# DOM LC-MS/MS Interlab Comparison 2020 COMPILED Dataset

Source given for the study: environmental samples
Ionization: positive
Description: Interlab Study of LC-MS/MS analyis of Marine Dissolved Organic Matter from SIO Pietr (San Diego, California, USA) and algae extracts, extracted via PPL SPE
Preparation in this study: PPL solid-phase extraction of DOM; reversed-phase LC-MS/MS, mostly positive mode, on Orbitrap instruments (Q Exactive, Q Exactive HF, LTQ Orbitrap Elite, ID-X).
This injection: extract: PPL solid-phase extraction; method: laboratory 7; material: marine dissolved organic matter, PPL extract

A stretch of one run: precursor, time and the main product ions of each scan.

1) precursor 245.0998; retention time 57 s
72.0814 100
245.0989 25

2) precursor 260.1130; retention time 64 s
260.1114 100
214.1075 33
152.0707 21
182.0814 14
224.0918 12
154.0863 12
160.0971 9
200.0919 9
186.0764 6
136.0759 6

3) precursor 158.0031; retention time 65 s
125.0028 100
97.0081 27
106.9924 13
98.0605 5

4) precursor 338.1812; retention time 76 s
160.0970 100
338.1847 99
118.0865 55
74.0607 53
320.1708 39
306.1545 39
144.1021 32
58.0659 29
98.0605 27
88.0762 21

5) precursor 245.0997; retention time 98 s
245.0979 100
72.0814 5
86.0969 5
84.0813 4
111.0445 4
56.9656 4
95.0497 4
185.0939 4
165.0910 3
83.0498 3

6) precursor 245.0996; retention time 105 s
245.0990 100
170.0814 7
86.0968 7
111.0443 7
72.0813 7
128.0707 6
126.0552 5
84.0448 5
165.0911 5
83.0497 5

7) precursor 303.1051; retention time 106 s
303.1040 100
203.1106 3
86.0969 3
84.0449 2
271.0785 2
70.0658 2
243.1344 2
271.1290 2
152.0704 2
157.1011 2

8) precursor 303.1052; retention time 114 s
303.1042 100
203.1107 3
285.1219 3
202.1077 2
84.0450 2
152.0709 2
70.0658 1
111.0445 1
84.0813 1
201.0908 1

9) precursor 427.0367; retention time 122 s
427.0362 100
269.1133 54
271.1288 23
299.1240 8
285.1082 4
212.0555 4
244.0816 3
241.1182 3
300.1316 3
213.0871 3

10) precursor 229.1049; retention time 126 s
229.1047 100
70.0659 8
170.0271 7
72.0815 6
86.0970 6
110.0604 5
166.0503 5
84.0451 4
98.0602 4
169.0971 4

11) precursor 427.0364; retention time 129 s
427.0364 100
269.1134 57
271.1289 24
299.1240 9
241.1189 4
285.1084 4
212.0555 4
244.0816 3
239.1031 3
300.1320 3

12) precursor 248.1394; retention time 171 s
160.0757 100
177.1023 59
248.1363 56
159.0918 27
219.1129 16
201.1023 13
230.1270 7
231.1128 5
230.0801 4

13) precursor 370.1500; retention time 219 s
370.1482 100
252.1233 48
352.1384 44
296.1129 42
338.1249 38
352.0986 34
292.1185 30
278.1027 30
335.1130 29
306.1017 28

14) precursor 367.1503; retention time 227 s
367.1460 100
349.1368 42
335.1231 35
321.1398 16
307.1274 15
303.1253 15
289.1122 14
215.1060 14
349.0942 13
331.1218 13

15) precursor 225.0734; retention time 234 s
225.0735 100
165.0910 22
165.0550 21
207.0988 17
179.1062 17
137.0963 16
123.0808 16
179.0701 16
119.0857 15
109.0651 15

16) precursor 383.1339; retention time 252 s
383.1331 100
365.1231 38
305.1033 35
337.1321 35
319.1199 29
259.0945 26
351.1158 26
138.0549 25
323.1245 24
277.1106 23

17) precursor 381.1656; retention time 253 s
381.1614 100
363.1554 41
363.1108 32
335.1140 27
349.1384 24
257.1152 19
317.1053 18
345.1368 18
257.0810 18
317.1399 18

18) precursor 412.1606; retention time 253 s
377.1221 100
394.1512 91
395.1285 68
331.1161 67
380.1348 64
334.1306 60
349.1298 56
362.1250 47
376.1409 47
348.1108 46

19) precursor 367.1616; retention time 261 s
322.1398 100
367.1565 61
349.1355 20
188.0820 17
335.1231 15
303.1236 8
321.1360 8
243.1013 7
289.1091 7
278.1505 7

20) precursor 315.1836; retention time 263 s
315.1825 100
269.1180 13
279.2065 12
255.1023 11
100.0762 10
241.1228 10
227.1064 10
283.1049 10
241.0849 8
86.0970 8

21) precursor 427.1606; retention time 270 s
409.1572 100
391.1413 87
395.1449 79
303.1241 78
345.1348 75
285.1132 73
331.1191 73
70.0660 70
243.1018 68
349.1310 67

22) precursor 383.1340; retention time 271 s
383.1287 100
365.1223 49
305.1031 40
259.0963 35
337.1266 34
319.1181 33
273.1121 31
287.0916 26
203.1064 25
351.1115 25

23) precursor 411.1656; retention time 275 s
411.1697 100
393.1644 35
393.1181 30
333.0978 29
287.1234 28
379.1514 28
287.0950 28
227.1071 27
361.1364 27
273.1126 26

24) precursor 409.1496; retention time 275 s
409.1515 100
391.1429 31
377.1321 25
345.1352 21
331.1201 21
349.1315 18
317.1038 17
363.1453 16
373.1281 16
243.1010 15

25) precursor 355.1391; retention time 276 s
337.1341 100
231.1013 85
323.1213 84
295.1273 82
277.1135 78
259.0967 71
291.1233 71
305.1073 65
217.0844 62
319.1182 61

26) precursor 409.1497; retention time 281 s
409.1509 100
391.1438 28
377.1332 28
363.1471 20
331.1194 20
345.1367 19
285.1123 16
327.1226 16
299.1284 16
313.1083 16

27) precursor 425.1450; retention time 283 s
425.1388 100
407.1306 28
375.1075 22
379.1396 21
329.1028 20
393.1197 20
347.1099 19
301.1073 18
361.1268 18
315.1220 17

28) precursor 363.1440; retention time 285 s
363.1479 100
345.1377 24
317.1402 21
331.1269 19
299.1283 17
303.1271 17
257.1174 16
285.1138 14
229.1219 13
239.1064 13

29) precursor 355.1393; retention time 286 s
291.1240 100
295.1732 94
259.0977 92
231.1004 87
277.1067 83
323.1202 81
189.0914 78
319.1169 75
203.0710 67
203.1063 65

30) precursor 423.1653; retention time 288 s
423.1707 100
405.1631 36
391.1502 36
405.1179 21
345.1379 20
387.1478 20
327.1219 19
359.1560 18
285.1123 17
271.1313 17

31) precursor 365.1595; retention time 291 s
305.1499 100
333.1441 84
347.1121 74
347.1558 70
273.1157 57
287.0937 56
333.1049 52
301.1443 50
319.1543 49
301.1091 49

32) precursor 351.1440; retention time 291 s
351.1481 100
333.1364 34
319.1273 32
245.1165 24
287.1281 24
273.1135 23
305.1397 22
116.0168 18
315.1230 17
227.1068 17

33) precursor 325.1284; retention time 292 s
325.1287 100
307.1196 36
247.0950 34
219.1011 34
86.0970 33
201.0912 26
261.1108 24
279.1238 23
173.0964 23
229.0862 22

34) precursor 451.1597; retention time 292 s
451.1624 100
433.1505 20
419.1376 15
373.1306 13
285.1144 11
345.1374 11
355.1202 10
267.1023 10
405.1581 10
313.1101 9

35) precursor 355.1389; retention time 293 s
355.1355 100
231.1010 63
277.1064 57
291.1237 48
189.0906 44
337.1288 44
203.1070 41
259.0968 38
217.0857 36
323.1207 36

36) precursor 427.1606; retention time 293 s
427.1566 100
331.1179 40
349.1297 36
409.1541 36
303.1224 33
217.0859 29
257.1169 28
285.1120 27
271.0956 27
345.1331 26

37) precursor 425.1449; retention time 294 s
407.1289 100
347.1123 97
393.1195 95
365.1238 83
241.0872 74
301.1078 72
361.1293 71
329.1024 69
273.1127 66
287.1281 65

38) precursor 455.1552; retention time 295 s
377.1239 100
437.1341 70
359.1130 68
391.1426 64
423.1352 64
255.1025 63
313.1069 63
69.0342 60
269.1168 58
317.1032 57

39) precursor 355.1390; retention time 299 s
231.1009 100
277.1058 94
259.0965 91
203.1066 86
323.1199 77
189.0916 73
217.0863 72
291.1227 72
337.1258 71
305.1035 64

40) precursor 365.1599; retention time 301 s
365.1633 100
347.1525 40
301.1436 31
319.1552 28
231.1009 28
319.1181 27
245.1167 26
287.1253 26
213.0909 25
333.1430 25

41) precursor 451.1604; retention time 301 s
451.1616 100
433.1487 21
419.1368 18
373.1298 15
387.1436 13
313.1107 12
401.1298 11
391.1430 11
359.1173 10
213.0926 10

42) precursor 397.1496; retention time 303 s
397.1480 100
379.1407 33
319.1196 32
273.1124 31
379.1884 30
138.0551 25
333.1346 23
365.1328 22
217.0852 22
245.1177 21

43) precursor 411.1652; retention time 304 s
333.1340 100
315.1228 93
287.1272 90
361.1307 83
393.1638 81
227.1065 79
259.0961 76
333.0957 70
269.1170 69
83.0495 69

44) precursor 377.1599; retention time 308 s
377.1637 100
359.1516 29
331.1556 22
313.1441 18
299.1284 17
317.1375 16
229.1228 16
271.1312 16
239.1072 16
271.0975 15

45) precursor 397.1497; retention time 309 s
397.1476 100
379.1396 40
301.1068 36
319.1192 33
273.1122 32
213.0920 31
365.1266 30
333.1329 28
231.1013 28
245.1174 27

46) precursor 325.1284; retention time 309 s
325.1271 100
219.1012 33
247.0959 32
307.1188 27
205.0857 26
279.1241 24
201.0912 24
191.1065 21
261.1111 20
173.0965 20

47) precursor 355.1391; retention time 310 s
231.1016 100
277.1055 89
217.0862 84
249.1099 72
259.0967 71
189.0912 71
291.1240 69
337.1265 66
175.0757 62
323.1148 58

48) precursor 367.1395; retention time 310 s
367.1377 100
349.1293 26
335.1198 21
201.0916 19
289.1084 19
215.1070 19
321.1340 17
303.1238 16
307.1205 16
243.1015 16

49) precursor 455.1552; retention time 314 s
377.1219 100
109.0651 82
271.0968 77
437.1381 77
405.1152 76
359.1115 75
95.0497 75
317.1017 72
391.1378 71
243.1015 66

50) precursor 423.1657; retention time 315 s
423.1664 100
405.1583 30
327.1232 26
391.1473 23
345.1360 21
299.1284 19
359.1508 17
373.1313 17
239.1075 17
331.1184 16

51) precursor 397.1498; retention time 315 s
397.1470 100
319.1181 35
365.1309 31
259.0966 31
379.1385 28
273.1128 27
301.1077 23
231.1024 23
245.1174 20
351.1472 20

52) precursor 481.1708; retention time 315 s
481.1693 100
463.1649 17
431.1364 12
227.1070 11
339.1218 11
449.1515 10
403.1438 10
297.1115 10
283.0965 10
421.1554 10

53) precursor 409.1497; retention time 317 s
409.1480 100
377.1273 27
391.1355 23
331.1169 19
285.1115 18
243.1012 18
363.1426 16
257.1169 15
313.1068 14
271.0992 13

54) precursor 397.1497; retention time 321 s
397.1458 100
319.1187 27
273.1125 22
365.1253 21
379.1342 20
231.1017 20
301.1075 19
347.1110 18
333.1338 18
291.1234 18

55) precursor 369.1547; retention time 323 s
273.1121 100
217.0863 96
351.1450 95
231.1014 94
245.1169 93
291.1237 79
305.1390 78
203.1069 78
189.0913 66
147.0807 66

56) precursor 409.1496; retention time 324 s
409.1481 100
391.1338 24
331.1187 17
377.1254 14
243.1014 14
349.1313 14
285.1122 14
303.1232 13
345.1335 13
363.1443 12

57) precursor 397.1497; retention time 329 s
397.1455 100
273.1122 37
319.1186 32
347.1129 30
365.1269 26
379.1346 25
213.0918 25
301.1072 25
259.0958 25
333.1349 24

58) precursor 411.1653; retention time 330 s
333.1331 100
315.1227 97
287.1280 91
393.1578 88
273.1121 79
269.1173 76
361.1290 73
255.1026 73
379.1465 70
227.1067 69

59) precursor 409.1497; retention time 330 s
409.1473 100
391.1378 19
331.1181 15
363.1436 15
303.1230 14
377.1260 13
345.1335 12
285.1117 12
317.1390 12
349.1288 11

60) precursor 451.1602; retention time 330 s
451.1577 100
433.1439 17
327.1228 12
419.1317 12
373.1265 9
227.1081 9
313.1068 8
405.1558 8
331.1187 8
299.1284 7
